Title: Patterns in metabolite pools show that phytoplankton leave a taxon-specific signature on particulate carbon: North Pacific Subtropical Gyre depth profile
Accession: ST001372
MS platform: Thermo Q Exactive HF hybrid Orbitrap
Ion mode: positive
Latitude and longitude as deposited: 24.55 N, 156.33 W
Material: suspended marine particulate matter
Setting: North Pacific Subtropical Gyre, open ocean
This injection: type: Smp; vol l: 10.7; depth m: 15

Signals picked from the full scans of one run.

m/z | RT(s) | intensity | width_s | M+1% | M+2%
158.964 | 58 | 9.7e4 | 5 | - | -
129.979 | 58 | 7.1e4 | 3 | - | -
170.093 | 58 | 4.0e5 | 3 | - | -
339.178 | 58 | 3.7e5 | 2 | - | -
193.068 | 58 | 2.5e5 | 2 | - | -
299.160 | 58 | 1.6e5 | 2 | - | -
290.788 | 58 | 1.3e5 | 15 | - | -
187.073 | 58 | 1.2e5 | 2 | - | -
374.736 | 58 | 8.2e4 | 9 | - | -
160.982 | 58 | 1.9e5 | 2 | - | -
201.066 | 58 | 1.6e5 | 2 | - | -
272.962 | 58 | 1.4e5 | 13 | - | -
221.041 | 58 | 1.3e5 | 2 | - | -
193.131 | 58 | 1.1e5 | 11 | - | -
282.835 | 58 | 1.0e5 | 16 | - | -
348.747 | 58 | 7.7e4 | 7 | - | -
223.064 | 58 | 6.4e4 | 2 | - | -
161.096 | 58 | 6.2e4 | 3 | - | -
119.050 | 58 | 5.1e5 | 2 | - | -
147.044 | 58 | 4.5e5 | 2 | - | -
182.590 | 58 | 4.1e5 | 2 | - | -
226.045 | 58 | 3.4e5 | 2 | - | -
240.109 | 58 | 2.7e5 | 3 | - | -
91.055 | 58 | 2.5e5 | 3 | - | -
339.117 | 58 | 2.4e5 | 2 | - | -
250.056 | 58 | 2.1e5 | 2 | - | -
260.936 | 58 | 2.0e5 | 15 | - | -
291.083 | 58 | 1.7e5 | 2 | - | -
284.004 | 58 | 1.6e5 | 2 | - | -
198.076 | 58 | 1.5e5 | 2 | - | -
312.783 | 58 | 1.1e5 | 14 | - | -
129.988 | 58 | 1.0e5 | 18 | - | -
121.065 | 58 | 9.0e4 | 2 | - | -
186.087 | 58 | 8.0e4 | 2 | - | -
166.098 | 58 | 7.5e4 | 5 | - | -
142.004 | 58 | 6.2e4 | 2 | - | -
301.140 | 59 | 2.5e5 | 2 | - | -
248.953 | 59 | 1.4e5 | 13 | - | -
198.011 | 59 | 1.3e5 | 15 | - | -
266.034 | 59 | 1.1e5 | 1 | - | -
364.173 | 59 | 1.1e5 | 1 | - | -
274.070 | 59 | 1.0e5 | 1 | - | -
242.858 | 59 | 1.0e5 | 15 | - | -
526.760 | 59 | 9.6e4 | 2 | - | -
137.060 | 59 | 9.6e4 | 2 | - | -
290.848 | 59 | 7.5e4 | 6 | - | -
137.998 | 59 | 7.3e4 | 4 | - | -
254.987 | 59 | 7.3e5 | 14 | - | -
142.939 | 59 | 5.4e5 | 38 | - | -
265.016 | 59 | 4.5e5 | 14 | - | -
114.559 | 59 | 3.3e5 | 15 | - | -
331.187 | 59 | 1.9e5 | 2 | - | -
215.897 | 59 | 1.9e5 | 15 | - | -
245.936 | 59 | 1.2e5 | 17 | - | -
174.124 | 59 | 1.0e5 | 4 | - | -
347.193 | 59 | 9.5e4 | 7 | - | -
273.916 | 59 | 9.5e4 | 15 | - | -
304.914 | 59 | 8.2e4 | 10 | - | -
304.811 | 59 | 7.6e4 | 4 | - | -
338.797 | 59 | 7.5e4 | 10 | - | -
225.121 | 59 | 6.8e4 | 2 | - | -
218.139 | 59 | 6.3e5 | 2 | - | -
244.958 | 59 | 4.8e5 | 15 | - | -
194.140 | 59 | 3.5e5 | 3 | - | -
247.129 | 59 | 2.6e5 | 2 | - | -
275.853 | 59 | 1.8e5 | 14 | - | -
166.073 | 59 | 1.6e5 | 2 | - | -
186.028 | 59 | 1.2e5 | 14 | - | -
233.872 | 59 | 1.1e5 | 15 | - | -
154.086 | 59 | 9.7e4 | 4 | - | -
359.241 | 59 | 8.8e4 | 5 | - | -
332.182 | 59 | 8.6e4 | 3 | - | -
236.824 | 59 | 8.0e4 | 6 | - | -
354.738 | 59 | 7.5e4 | 5 | - | -
286.942 | 59 | 6.0e4 | 1 | - | -
262.916 | 59 | 6.0e4 | 3 | - | -
338.183 | 60 | 2.6e5 | 2 | - | -
175.119 | 60 | 1.3e5 | 3 | - | -
219.892 | 60 | 9.4e4 | 15 | - | -
322.188 | 60 | 8.7e4 | 1 | - | -
270.869 | 60 | 7.9e4 | 6 | - | -
124.076 | 60 | 6.9e5 | 2 | - | -
161.597 | 60 | 2.8e5 | 2 | - | -
217.894 | 60 | 2.0e5 | 17 | - | -
143.068 | 60 | 1.0e5 | 2 | - | -
163.019 | 60 | 7.7e4 | 2 | - | -
194.879 | 60 | 7.3e4 | 1 | - | -
125.082 | 60 | 7.3e4 | 2 | - | -
169.085 | 60 | 5.9e5 | 2 | - | -
337.162 | 60 | 2.7e5 | 2 | - | -
283.127 | 60 | 1.5e5 | 4 | - | -
350.744 | 60 | 1.4e5 | 16 | - | -
225.926 | 60 | 7.9e4 | 11 | - | -
167.068 | 60 | 7.0e4 | 8 | - | -
302.917 | 60 | 6.5e4 | 3 | - | -
379.148 | 61 | 1.5e5 | 3 | - | -
301.090 | 61 | 1.1e5 | 2 | - | -
174.149 | 61 | 1.1e5 | 3 | - | -
163.071 | 61 | 8.3e4 | 5 | - | -
217.155 | 61 | 7.8e4 | 1 | - | -
183.598 | 61 | 4.5e5 | 2 | - | -
187.060 | 61 | 4.5e5 | 5 | - | -
124.040 | 61 | 3.9e5 | 2 | - | -
197.041 | 61 | 3.8e5 | 1 | - | -
177.996 | 61 | 1.5e5 | 7 | - | -
148.936 | 61 | 1.2e5 | 7 | - | -
271.919 | 61 | 1.1e5 | 16 | - | -
157.086 | 61 | 1.0e5 | 3 | - | -
233.968 | 61 | 9.7e4 | 8 | - | -
259.148 | 61 | 9.0e4 | 4 | - | -
128.071 | 61 | 8.4e4 | 5 | - | -
134.064 | 61 | 6.6e4 | 4 | - | -
246.955 | 61 | 4.7e5 | 14 | 19 | -
153.039 | 61 | 3.3e5 | 14 | - | -
202.997 | 61 | 2.8e5 | 19 | - | -
147.048 | 61 | 2.3e5 | 2 | - | -
366.189 | 61 | 2.1e5 | 3 | - | -
267.013 | 61 | 1.3e5 | 12 | - | -
328.088 | 61 | 1.2e5 | 2 | - | -
93.045 | 61 | 1.2e5 | 2 | - | -
318.166 | 61 | 1.1e5 | 6 | - | -
340.054 | 61 | 1.0e5 | 1 | - | -
257.985 | 61 | 8.3e4 | 5 | - | -
109.023 | 61 | 8.1e4 | 4 | - | -
297.933 | 61 | 6.6e4 | 5 | - | -
239.967 | 61 | 6.2e4 | 4 | - | -
175.079 | 62 | 6.1e5 | 2 | - | -
259.105 | 62 | 2.7e5 | 2 | - | -
95.546 | 62 | 2.1e5 | 16 | - | -
180.895 | 62 | 1.0e5 | 16 | - | -
143.011 | 62 | 7.6e4 | 5 | - | -
183.113 | 62 | 7.1e4 | 3 | - | -
227.103 | 62 | 1.9e5 | 2 | - | -
294.074 | 62 | 1.4e5 | 2 | - | -
160.108 | 62 | 5.5e5 | 2 | - | -
269.088 | 62 | 5.3e5 | 2 | - | -
361.208 | 62 | 1.2e5 | 8 | - | -
187.144 | 63 | 3.6e5 | 4 | - | -
256.984 | 63 | 4.1e5 | 13 | - | -
180.575 | 63 | 3.3e5 | 5 | - | -
269.102 | 63 | 2.4e5 | 2 | - | -
336.079 | 63 | 1.5e5 | 1 | - | -
177.946 | 63 | 8.5e4 | 9 | - | -
101.053 | 63 | 7.5e4 | 4 | - | -
165.068 | 63 | 8.0e5 | 15 | - | -
208.040 | 63 | 6.9e5 | 15 | - | -
102.536 | 63 | 6.6e5 | 16 | - | -
153.041 | 63 | 4.9e5 | 2 | - | -
251.940 | 63 | 3.4e5 | 14 | - | -
183.034 | 63 | 2.5e5 | 16 | - | -
336.860 | 63 | 1.1e5 | 14 | - | -
215.139 | 63 | 1.1e5 | 6 | - | -
208.994 | 63 | 8.6e4 | 16 | - | -
200.877 | 63 | 8.2e4 | 7 | - | -
125.096 | 63 | 7.1e4 | 7 | - | -
281.948 | 63 | 7.1e4 | 9 | - | -
103.051 | 64 | 3.7e5 | 168 | - | -
416.178 | 64 | 3.5e5 | 2 | - | -
414.162 | 64 | 1.6e5 | 2 | - | -
183.037 | 64 | 1.2e5 | 16 | - | -
450.139 | 64 | 1.0e5 | 2 | - | -
364.118 | 64 | 8.8e4 | 14 | - | -
125.060 | 64 | 7.5e4 | 2 | - | -
280.129 | 64 | 6.6e4 | 2 | - | -
129.563 | 64 | 6.5e5 | 2 | - | -
137.552 | 64 | 5.7e5 | 2 | - | -
172.956 | 64 | 5.1e5 | 129 | - | -
133.086 | 64 | 4.8e5 | 2 | - | -
256.116 | 64 | 2.9e5 | 2 | - | -
263.098 | 64 | 2.4e5 | 2 | - | -
247.992 | 64 | 1.9e5 | 2 | - | -
201.131 | 64 | 1.5e5 | 2 | - | -
199.058 | 64 | 1.4e5 | 2 | - | -
272.170 | 64 | 1.3e5 | 2 | - | -
245.959 | 64 | 1.2e5 | 13 | - | -
214.943 | 64 | 1.0e5 | 13 | - | -
185.031 | 64 | 9.7e4 | 11 | - | -
221.008 | 64 | 7.6e4 | 3 | - | -
139.112 | 64 | 7.1e4 | 6 | - | -
249.095 | 64 | 7.3e5 | 2 | - | -
159.028 | 64 | 6.5e5 | 2 | - | -
109.050 | 64 | 5.8e5 | 2 | - | -
215.089 | 64 | 5.6e5 | 2 | - | -
233.100 | 64 | 5.1e5 | 2 | - | -
184.047 | 64 | 4.9e5 | 2 | - | -
201.073 | 64 | 4.2e5 | 2 | - | -
238.165 | 64 | 4.0e5 | 2 | - | -
177.112 | 64 | 3.6e5 | 2 | - | -
185.023 | 64 | 2.3e5 | 4 | - | -
261.095 | 64 | 2.3e5 | 2 | - | -
167.044 | 64 | 2.2e5 | 2 | - | -
255.987 | 64 | 2.0e5 | 13 | - | -
279.075 | 64 | 1.8e5 | 1 | - | -
284.171 | 64 | 1.7e5 | 2 | - | -
277.053 | 64 | 1.7e5 | 2 | - | -
123.049 | 64 | 1.6e5 | 16 | - | -
130.562 | 64 | 1.4e5 | 1 | - | -
185.041 | 64 | 1.3e5 | 7 | - | -
339.069 | 64 | 1.3e5 | 34 | - | -
109.102 | 64 | 1.2e5 | 164 | - | -
354.089 | 64 | 1.0e5 | 14 | - | -
167.107 | 64 | 9.3e4 | 150 | - | -
232.829 | 64 | 9.3e4 | 18 | - | -
323.121 | 64 | 8.9e4 | 1 | - | -
134.081 | 64 | 8.5e4 | 3 | - | -
163.019 | 64 | 8.4e4 | 2 | - | -
298.880 | 64 | 6.4e4 | 3 | - | -
216.096 | 64 | 1.8e5 | 13 | - | -
236.149 | 64 | 1.7e5 | 2 | - | -
290.171 | 64 | 1.7e5 | 10 | - | -
280.993 | 64 | 1.3e5 | 13 | - | -
200.042 | 64 | 1.2e5 | 1 | - | -
162.008 | 64 | 1.2e5 | 14 | - | -
279.191 | 64 | 9.6e4 | 1 | - | -
144.066 | 64 | 9.0e4 | 7 | - | -
196.048 | 64 | 7.6e4 | 3 | - | -
91.055 | 64 | 6.9e4 | 2 | - | -
155.993 | 64 | 6.9e4 | 7 | - | -
180.062 | 65 | 1.8e5 | 18 | - | -
174.954 | 65 | 1.8e5 | 108 | - | -
244.024 | 65 | 1.7e5 | 19 | - | -
166.046 | 65 | 1.4e5 | 37 | - | -
222.673 | 65 | 1.4e5 | 8 | - | -
147.594 | 65 | 1.3e5 | 2 | - | -
102.533 | 65 | 1.3e5 | 14 | - | -
332.182 | 65 | 1.0e5 | 3 | - | -
266.016 | 65 | 9.3e4 | 11 | - | -
300.817 | 65 | 8.6e4 | 5 | - | -
142.004 | 65 | 7.8e4 | 4 | - | -
127.050 | 65 | 4.4e5 | 3 | - | -
294.181 | 65 | 3.6e5 | 3 | - | -
253.118 | 65 | 2.0e5 | 3 | - | -
120.066 | 65 | 1.8e5 | 5 | - | -
180.045 | 65 | 1.6e5 | 16 | - | -
277.126 | 65 | 1.4e5 | 3 | - | -
236.052 | 65 | 1.3e5 | 2 | - | -
267.918 | 65 | 1.0e5 | 14 | - | -
182.516 | 65 | 9.9e4 | 9 | - | -
203.076 | 65 | 1.4e5 | 4 | - | -
133.983 | 65 | 1.3e5 | 33 | - | -
141.066 | 65 | 7.7e4 | 9 | - | -
156.113 | 65 | 7.6e4 | 5 | - | -
153.074 | 66 | 8.2e5 | 2 | - | -
111.044 | 66 | 6.7e5 | 1 | - | -
185.100 | 66 | 4.9e5 | 2 | - | -
171.084 | 66 | 2.2e5 | 1 | - | -
129.055 | 66 | 1.7e5 | 2 | - | -
266.166 | 66 | 1.1e5 | 2 | - | -
125.082 | 66 | 9.0e4 | 9 | - | -
170.041 | 66 | 8.7e4 | 19 | - | -
143.011 | 66 | 6.2e4 | 3 | - | -
306.081 | 66 | 5.1e5 | 2 | - | -
274.176 | 66 | 1.8e5 | 5 | - | -
289.084 | 66 | 1.1e5 | 2 | - | -
185.154 | 66 | 7.0e4 | 56 | - | -
186.039 | 66 | 4.8e5 | 2 | - | -
165.065 | 66 | 3.8e5 | 2 | - | -
263.150 | 66 | 1.8e5 | 2 | - | -
166.073 | 66 | 1.5e5 | 1 | - | -
198.062 | 66 | 1.3e5 | 2 | - | -
303.145 | 66 | 1.0e5 | 2 | - | -
208.021 | 66 | 1.0e5 | 1 | - | -
186.897 | 66 | 7.5e4 | 3 | - | -
317.182 | 66 | 7.5e4 | 9 | - | -
112.051 | 67 | 1.6e5 | 3 | - | -
173.916 | 67 | 8.3e4 | 11 | - | -
232.087 | 67 | 7.4e4 | 1 | - | -
128.131 | 67 | 4.6e5 | 2 | - | -
194.041 | 67 | 1.7e5 | 46 | - | -
173.130 | 67 | 1.3e5 | 3 | - | -
304.187 | 67 | 1.2e5 | 4 | - | -
210.061 | 67 | 1.2e5 | 2 | - | -
251.088 | 67 | 6.8e4 | 2 | - | -
218.975 | 67 | 6.2e4 | 3 | - | -
149.060 | 68 | 1.5e5 | 3 | - | -
131.049 | 68 | 1.4e5 | 3 | - | -
234.061 | 68 | 8.4e4 | 2 | - | -
217.155 | 68 | 8.0e4 | 2 | - | -
134.081 | 68 | 6.9e4 | 17 | - | -
116.017 | 68 | 5.9e4 | 2 | - | -
107.050 | 68 | 1.4e5 | 3 | - | -
182.081 | 68 | 1.4e5 | 3 | - | -
181.573 | 68 | 7.5e4 | 3 | - | -
167.083 | 68 | 6.6e4 | 1 | - | -
210.050 | 68 | 1.9e5 | 3 | - | -
91.055 | 68 | 1.1e5 | 11 | - | -
275.088 | 68 | 8.4e4 | 2 | - | -
134.064 | 68 | 6.7e4 | 25 | - | -
154.134 | 68 | 5.9e4 | 3 | - | -
348.747 | 68 | 5.8e4 | 3 | - | -
347.193 | 68 | 5.8e4 | 3 | - | -
153.127 | 68 | 5.7e4 | 2 | - | -
124.076 | 69 | 3.6e5 | 3 | - | -
267.134 | 69 | 1.1e5 | 3 | - | -
214.115 | 69 | 6.6e4 | 2 | - | -
318.203 | 69 | 6.5e4 | 3 | - | -
247.115 | 69 | 1.3e5 | 2 | - | -
200.877 | 69 | 6.0e4 | 3 | - | -
180.096 | 69 | 5.7e4 | 4 | - | -
171.025 | 69 | 5.4e4 | 11 | - | -
183.989 | 69 | 5.8e4 | 6 | - | -
162.078 | 70 | 4.4e5 | 2 | - | -
383.064 | 70 | 1.1e5 | 3 | - | -
307.127 | 70 | 5.9e5 | 4 | 17 | -
365.085 | 70 | 1.0e5 | 3 | - | -
381.066 | 70 | 1.0e5 | 4 | - | -
166.062 | 70 | 9.7e4 | 2 | - | -
353.120 | 70 | 6.8e4 | 1 | - | -
177.946 | 70 | 6.4e4 | 4 | - | -
168.077 | 70 | 5.7e4 | 4 | - | -
313.176 | 70 | 6.0e5 | 4 | 14 | -
269.113 | 70 | 1.8e5 | 3 | - | -
171.138 | 70 | 7.6e4 | 79 | - | -
286.142 | 70 | 7.5e4 | 4 | - | -
260.113 | 70 | 7.1e4 | 2 | - | -
212.134 | 70 | 6.9e4 | 2 | - | -
200.165 | 70 | 5.5e4 | 2 | - | -
97.065 | 71 | 1.5e5 | 168 | - | -
96.056 | 71 | 1.0e5 | 6 | - | -
152.082 | 71 | 6.3e4 | 4 | - | -
155.994 | 71 | 5.9e4 | 7 | - | -
142.996 | 71 | 5.2e4 | 10 | - | -
156.113 | 71 | 5.2e4 | 3 | - | -
123.117 | 71 | 6.1e4 | 33 | - | -
239.103 | 72 | 1.7e5 | 4 | - | -
305.121 | 72 | 7.9e4 | 2 | - | -
245.113 | 72 | 5.2e4 | 3 | - | -
294.145 | 72 | 1.6e5 | 4 | - | -
262.008 | 72 | 7.6e4 | 2 | - | -
204.049 | 72 | 1.7e5 | 3 | - | -
214.058 | 72 | 1.6e5 | 2 | - | -
285.646 | 72 | 1.0e5 | 3 | - | -
180.052 | 72 | 4.0e5 | 2 | - | -
198.062 | 72 | 3.2e5 | 3 | - | -
203.139 | 72 | 3.1e5 | 3 | - | -
322.188 | 72 | 3.0e5 | 3 | - | -
181.060 | 72 | 1.6e5 | 3 | - | -
223.064 | 72 | 9.6e4 | 50 | - | -
315.119 | 72 | 7.3e4 | 2 | - | -
239.034 | 72 | 6.0e4 | 7 | - | -
216.096 | 73 | 2.1e5 | 11 | - | -
171.993 | 73 | 1.7e5 | 19 | - | -
171.063 | 73 | 6.5e4 | 8 | - | -
265.122 | 73 | 9.5e4 | 5 | - | -
161.096 | 73 | 7.7e4 | 20 | - | -
149.940 | 73 | 6.7e4 | 27 | - | -
388.219 | 73 | 6.4e4 | 4 | - | -
119.086 | 73 | 5.5e4 | 7 | - | -
221.008 | 73 | 5.3e4 | 7 | - | -
123.055 | 73 | 7.0e5 | 3 | - | -
151.097 | 73 | 6.7e5 | 1 | - | -
113.024 | 73 | 6.7e5 | 1 | - | -
99.045 | 73 | 6.1e5 | 1 | - | -
109.029 | 73 | 4.9e5 | 1 | - | -
124.040 | 73 | 3.9e5 | 1 | - | -
187.060 | 73 | 3.8e5 | 1 | - | -
113.060 | 73 | 3.7e5 | 13 | - | -
115.039 | 73 | 3.6e5 | 1 | - | -
175.097 | 73 | 2.7e5 | 1 | - | -
141.054 | 73 | 2.7e5 | 2 | - | -
110.060 | 73 | 2.4e5 | 1 | - | -
230.085 | 73 | 2.3e5 | 38 | - | -
145.050 | 73 | 1.8e5 | 1 | - | -
170.027 | 73 | 1.7e5 | 165 | - | -
141.091 | 73 | 1.7e5 | 35 | - | -
141.047 | 73 | 1.6e5 | 3 | - | -
97.029 | 73 | 1.4e5 | 3 | - | -
180.160 | 73 | 1.2e5 | 3 | - | -
143.070 | 73 | 1.2e5 | 9 | - | -
131.070 | 73 | 1.2e5 | 6 | - | -
226.053 | 73 | 1.1e5 | 165 | - | -
174.025 | 73 | 1.1e5 | 9 | - | -
209.042 | 73 | 9.1e4 | 4 | - | -
144.066 | 73 | 8.3e4 | 3 | - | -
296.124 | 73 | 6.9e4 | 6 | - | -
252.046 | 73 | 6.4e4 | 9 | - | -
208.191 | 73 | 5.9e4 | 4 | - | -
155.070 | 73 | 5.6e4 | 13 | - | -
137.046 | 74 | 6.2e5 | 3 | - | -
259.202 | 74 | 5.6e5 | 3 | 15 | -
233.150 | 74 | 1.8e5 | 3 | - | -
275.075 | 74 | 1.7e5 | 2 | - | -
303.105 | 74 | 1.1e5 | 3 | - | -
201.073 | 74 | 1.4e5 | 3 | - | -
331.198 | 74 | 5.6e4 | 7 | - | -
235.100 | 75 | 1.3e5 | 2 | - | -
193.013 | 75 | 6.0e4 | 4 | - | -
194.118 | 75 | 7.8e5 | 5 | - | -
253.118 | 75 | 2.1e5 | 4 | - | -
359.229 | 75 | 1.2e5 | 7 | - | -
124.076 | 76 | 3.9e5 | 3 | - | -
216.096 | 76 | 1.9e5 | 7 | - | -
223.118 | 76 | 1.5e5 | 4 | - | -
263.150 | 76 | 1.4e5 | 3 | - | -
268.176 | 76 | 1.6e5 | 3 | - | -
101.097 | 76 | 6.4e4 | 139 | - | -
185.066 | 76 | 9.8e4 | 2 | - | -
205.107 | 76 | 7.7e4 | 3 | - | -
389.142 | 76 | 5.9e4 | 4 | - | -
230.660 | 76 | 5.4e4 | 3 | - | -
